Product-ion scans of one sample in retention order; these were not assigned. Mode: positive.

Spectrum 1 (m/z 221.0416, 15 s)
88.0205 (3), 104.1075 (100), 105.1102 (8), 133.0334 (5), 138.1022 (13), 146.0677 (22),
161.0936 (3)

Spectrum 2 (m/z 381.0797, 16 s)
112.8945 (5), 114.8925 (3), 140.0706 (2), 196.9639 (3), 197.0997 (3), 200.0385 (3),
203.0522 (42), 205.0676 (100), 232.9182 (5), 236.1523 (3), 381.0818 (13)

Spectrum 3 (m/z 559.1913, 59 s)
146.0601 (6), 159.0914 (4), 188.0703 (100), 189.0733 (11), 205.0984 (24), 206.1013 (4)

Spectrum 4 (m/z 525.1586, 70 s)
126.0236 (6), 127.0314 (5), 137.0177 (4), 154.1308 (5), 184.0890 (10), 185.0989 (37),
235.0731 (4), 273.0349 (6), 274.0358 (4), 298.0768 (24), 327.1135 (100), 328.1116 (15),
332.1023 (5), 382.0536 (5), 408.1373 (5), 410.0609 (4), 411.0593 (7), 468.1258 (7),
469.1266 (5), 470.1436 (6), 481.1696 (12), 481.6705 (5)

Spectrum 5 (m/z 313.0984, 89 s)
105.0430 (5), 111.0434 (23), 114.0641 (5), 119.0357 (6), 136.0612 (100), 137.0654 (14),
149.0588 (9)

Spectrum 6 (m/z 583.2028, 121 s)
285.0836 (100), 286.0875 (18), 303.0943 (50), 304.0988 (5), 321.1042 (4)

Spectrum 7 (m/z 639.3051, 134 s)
84.0820 (13), 129.1010 (100), 130.1048 (9), 167.1182 (7), 171.1149 (10), 185.0920 (9),
201.1044 (14), 216.1324 (22), 217.1382 (7), 229.1013 (11), 300.1176 (19), 309.1550 (9),
327.1655 (7), 343.1616 (8), 345.1796 (14), 357.1957 (30), 358.1996 (9), 371.1576 (21),
384.1846 (16), 385.1903 (7), 428.2134 (19), 446.2255 (26), 447.2307 (9), 458.2449 (8),
476.1972 (33), 477.2043 (8), 604.2958 (14), 639.3054 (68)

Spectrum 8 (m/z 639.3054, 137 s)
84.0822 (12), 129.1014 (100), 130.1065 (7), 185.0928 (7), 185.1271 (9), 198.1235 (11),
199.0706 (8), 199.1056 (9), 201.1035 (11), 216.1328 (43), 229.0994 (13), 260.1429 (17),
300.1184 (16), 309.1570 (14), 327.1667 (10), 345.1755 (12), 357.1942 (26), 371.1549 (17),
384.1860 (22), 385.1946 (7), 428.2142 (22), 446.2237 (28), 458.2438 (11), 476.1990 (34),
477.2015 (10), 604.2914 (13), 630.3013 (8), 639.3076 (63)

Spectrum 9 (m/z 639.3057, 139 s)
84.0813 (11), 129.1017 (100), 130.1039 (10), 185.0911 (7), 185.1270 (11), 198.1232 (7),
199.1074 (6), 201.1057 (13), 216.1335 (32), 229.0998 (12), 260.1431 (12), 300.1182 (23),
309.1563 (11), 345.1752 (9), 357.1960 (20), 371.1554 (17), 384.1870 (16), 418.2308 (6),
428.2133 (17), 446.2249 (26), 447.2284 (9), 458.2419 (9), 476.1979 (34), 477.2024 (9),
499.2498 (6), 604.2913 (15), 630.2996 (8), 639.3068 (64)

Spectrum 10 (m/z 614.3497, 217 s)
86.0984 (4), 185.1648 (4), 195.0743 (5), 213.0843 (3), 213.1575 (3), 268.1288 (9),
278.1093 (8), 286.1399 (3), 296.1244 (32), 297.1260 (4), 314.1340 (40), 315.1398 (4),
321.1479 (3), 339.1652 (12), 340.1630 (3), 349.1505 (4), 357.1758 (21), 358.1736 (4),
367.1611 (43), 368.1653 (9), 385.1715 (100), 386.1747 (21), 387.1798 (3), 470.2611 (8),
498.2551 (23), 499.2588 (12), 597.3336 (3), 611.2754 (3)

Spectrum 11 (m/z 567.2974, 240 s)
70.0652 (8), 84.0822 (6), 86.0980 (11), 120.0798 (15), 129.1010 (32), 136.0750 (95),
137.0786 (7), 147.1123 (14), 157.0981 (8), 173.1274 (100), 174.1312 (8), 183.1476 (9),
185.0947 (6), 201.1229 (22), 211.1427 (11), 216.1325 (12), 249.1237 (8), 258.1411 (9),
276.1548 (12), 313.1874 (8), 317.1808 (8), 345.1743 (7), 358.2103 (6), 366.0299 (13),
400.7017 (10), 423.2219 (19), 424.2317 (6), 442.2285 (9)

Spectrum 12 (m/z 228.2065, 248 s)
91.0521 (6), 115.0596 (7), 117.0685 (15), 129.0669 (9), 143.0728 (100), 144.0768 (22),
155.0520 (19), 158.0937 (21), 172.0842 (5)

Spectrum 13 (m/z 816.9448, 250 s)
127.0348 (3), 147.0441 (100), 148.0470 (15), 149.0475 (4), 165.0544 (9), 216.0984 (15),
291.0830 (7), 309.0958 (24), 310.1057 (5), 347.0753 (47), 348.0770 (11), 447.1931 (3),
693.3455 (5), 702.3815 (4), 813.4177 (3), 813.5249 (5), 814.4020 (3), 815.3925 (3)

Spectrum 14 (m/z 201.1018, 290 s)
91.0555 (52), 92.0569 (7), 103.0527 (8), 117.0564 (18), 118.0647 (78), 119.0702 (9),
158.0853 (8), 186.0801 (5), 201.1016 (100)

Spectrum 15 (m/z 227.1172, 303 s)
82.0664 (7), 117.0498 (3), 157.0777 (14), 158.0821 (10), 199.1219 (43), 200.1262 (6),
227.1163 (100)

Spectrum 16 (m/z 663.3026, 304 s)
150.0916 (23), 166.0866 (24), 204.0678 (18), 285.1219 (9), 299.1378 (29), 309.1230 (23),
311.1406 (11), 325.1184 (22), 337.1185 (100), 338.1188 (25), 339.1315 (9), 369.1431 (13),
433.2022 (8), 446.2099 (20), 448.2237 (47), 449.2261 (16), 458.1658 (11), 464.1824 (8),
474.2029 (66), 475.2089 (28), 476.2025 (10), 506.2288 (41), 507.2322 (17), 613.2672 (11),
622.0309 (67), 623.0258 (9), 631.2759 (32), 632.2798 (16)

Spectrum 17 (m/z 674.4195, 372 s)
142.0186 (4), 186.0689 (6), 201.0921 (18), 202.0959 (5), 245.0816 (100), 246.0867 (22),
247.0807 (6)

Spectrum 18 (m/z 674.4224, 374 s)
142.0194 (2), 186.0695 (5), 201.0920 (12), 202.0975 (3), 245.0829 (100), 246.0869 (22),
247.0797 (7)

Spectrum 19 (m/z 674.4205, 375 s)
142.0186 (2), 186.0689 (4), 201.0919 (13), 202.0991 (4), 245.0824 (100), 246.0871 (18),
247.0807 (5)

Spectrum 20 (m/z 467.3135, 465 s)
89.0611 (7), 133.0853 (14), 134.0909 (4), 177.1102 (9), 239.1487 (5), 283.1741 (10),
465.2989 (6), 467.3151 (100)

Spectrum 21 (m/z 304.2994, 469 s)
80.0503 (12), 304.2994 (100)

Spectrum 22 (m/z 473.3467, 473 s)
184.0731 (5), 473.3462 (100)

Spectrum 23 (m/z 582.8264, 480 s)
86.0971 (9), 256.2250 (7), 376.6992 (13), 377.1995 (6), 403.2318 (4), 432.2161 (4),
432.7093 (6), 439.3445 (11), 440.3471 (4), 441.2209 (6), 441.7279 (7), 451.2609 (4),
459.7644 (8), 460.2701 (6), 482.7704 (8), 503.2859 (6), 503.7916 (6), 517.2765 (14),
517.7844 (6), 518.7634 (5), 526.2827 (34), 526.7789 (15), 527.2919 (5), 527.7883 (5),
567.8190 (4), 573.8182 (5), 574.3210 (5), 582.8250 (100)

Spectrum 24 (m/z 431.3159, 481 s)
175.1101 (5), 311.2928 (100), 312.2973 (27), 369.2820 (6), 395.3012 (6), 413.3126 (5),
428.3729 (11), 429.3821 (6), 431.3115 (5)

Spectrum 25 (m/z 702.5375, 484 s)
89.0615 (27), 133.0864 (100), 134.0929 (7), 177.1116 (26), 184.0732 (32), 207.9985 (10),
221.1372 (8), 265.1628 (6), 283.1717 (5), 459.2832 (6), 503.3076 (52), 504.3138 (11),
519.3629 (9), 520.3757 (6), 522.4183 (6), 702.5347 (20)

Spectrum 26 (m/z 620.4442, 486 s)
287.9449 (2), 289.9440 (3), 290.9265 (2), 291.9360 (2), 329.9616 (2), 331.9467 (5),
333.9477 (2), 351.9580 (3), 353.9546 (2), 373.9585 (2), 391.9735 (3), 393.9715 (11),
413.9766 (8), 415.9699 (6), 416.9626 (2), 455.9868 (14), 457.9810 (3), 475.9928 (11),
476.9964 (3), 477.9893 (25), 478.9766 (3), 540.0062 (68), 541.0107 (9), 558.0165 (24),
559.0192 (3), 620.4429 (100)

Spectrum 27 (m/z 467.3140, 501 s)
188.0703 (46), 465.2921 (93), 467.3109 (100)

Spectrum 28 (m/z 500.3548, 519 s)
103.0507 (4), 352.3056 (12), 500.3532 (100)

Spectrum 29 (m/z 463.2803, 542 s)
355.2239 (76), 356.2255 (38), 463.2870 (100)

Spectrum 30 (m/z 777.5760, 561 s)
146.9636 (3), 146.9827 (10), 164.0102 (2), 177.0934 (3), 184.0740 (22), 575.5001 (6),
597.4896 (11), 598.5045 (3), 635.4635 (13), 636.4692 (6), 637.5582 (5), 721.4783 (11),
722.4803 (3), 733.4470 (5), 777.5721 (100)

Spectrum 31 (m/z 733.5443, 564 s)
184.0732 (19), 573.4844 (2), 589.4798 (2), 733.5443 (100)

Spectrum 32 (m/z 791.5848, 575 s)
184.0725 (70), 185.0753 (3), 341.3063 (2), 603.5354 (2), 605.5423 (3), 606.5494 (2),
611.4646 (2), 653.5510 (11), 654.5537 (4), 788.5192 (2), 788.6050 (2), 791.5846 (100)

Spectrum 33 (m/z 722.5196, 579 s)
184.0730 (31), 293.2096 (5), 361.2798 (6), 578.5267 (18), 599.4367 (6), 722.5197 (100)

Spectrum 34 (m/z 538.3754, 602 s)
205.0665 (13), 282.2825 (16), 381.8005 (6), 536.5775 (6), 536.6288 (15), 538.3763 (100)

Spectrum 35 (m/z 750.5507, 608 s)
184.0715 (1), 496.3230 (1), 750.5507 (100)

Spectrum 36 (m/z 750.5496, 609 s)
184.0728 (1), 496.3264 (1), 750.5504 (100)

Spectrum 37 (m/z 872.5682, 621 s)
158.0799 (10), 172.0966 (2), 176.0909 (7), 184.0749 (5), 220.0354 (6), 263.2367 (6),
274.0670 (3), 337.2738 (4), 573.4877 (2), 599.5042 (100), 600.5070 (52), 601.5111 (11),
818.5359 (8), 819.5374 (5), 872.5558 (4)

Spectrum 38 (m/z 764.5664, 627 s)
184.0732 (7), 623.5005 (1), 625.5353 (1), 627.5402 (1), 764.5665 (100)

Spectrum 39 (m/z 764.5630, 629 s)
184.0731 (32), 337.2705 (4), 547.4720 (4), 623.4947 (9), 624.5129 (5), 627.5335 (4),
628.5411 (5), 764.5626 (100)

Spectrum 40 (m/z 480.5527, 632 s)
226.2146 (11), 282.2777 (14), 464.5228 (5), 480.5480 (100)

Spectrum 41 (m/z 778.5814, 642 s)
146.9862 (1), 184.0732 (4), 775.5413 (1), 778.5817 (100)

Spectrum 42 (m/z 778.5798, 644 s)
184.0718 (2), 776.5155 (1), 778.5813 (100)

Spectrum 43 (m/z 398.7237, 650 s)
95.0868 (5), 109.1008 (5), 172.1714 (14), 215.9568 (10), 217.9538 (5), 228.9409 (6),
231.9520 (6), 256.2624 (8), 271.9779 (7), 349.0255 (5), 396.4204 (100)

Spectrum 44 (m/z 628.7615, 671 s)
389.2461 (7), 409.7622 (6), 628.7584 (100)

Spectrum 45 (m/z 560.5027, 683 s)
559.5098 (9), 560.4196 (4), 560.5013 (100)

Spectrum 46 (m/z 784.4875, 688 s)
167.9800 (9), 185.9925 (6), 325.2125 (12), 439.2224 (10), 440.2277 (3), 461.1974 (2),
482.2648 (2), 504.2513 (11), 613.4772 (3), 741.4598 (2), 784.4867 (100)

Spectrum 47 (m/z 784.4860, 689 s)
117.0924 (2), 164.0123 (2), 167.9791 (2), 184.0727 (3), 185.9900 (6), 325.2119 (11),
439.2253 (8), 440.2256 (3), 482.2595 (2), 504.2448 (8), 505.2498 (2), 600.5153 (2),
741.4397 (2), 742.4482 (2), 784.4877 (100)

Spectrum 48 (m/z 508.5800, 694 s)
505.3419 (5), 506.5612 (5), 508.5835 (100)

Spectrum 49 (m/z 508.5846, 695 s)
121.1051 (4), 506.5685 (5), 508.5828 (100)

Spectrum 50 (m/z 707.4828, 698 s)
115.9678 (5), 639.4952 (100), 640.4975 (49), 641.5101 (11), 705.8065 (7), 707.4778 (7)

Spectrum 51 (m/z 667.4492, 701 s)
380.2448 (3), 539.3438 (4), 649.3994 (4), 651.4326 (6), 652.1124 (3), 667.4471 (100)

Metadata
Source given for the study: food metagenome
Mass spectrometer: maXis
Preparation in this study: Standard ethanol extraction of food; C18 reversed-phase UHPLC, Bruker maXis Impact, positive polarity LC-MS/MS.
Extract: ethanol
Method: C18 RP-UHPLC, maXis Impact, positive LC-MS/MS
Material: Vegetable_curry
Study: GFOP - Food - Plate13 complex
Repository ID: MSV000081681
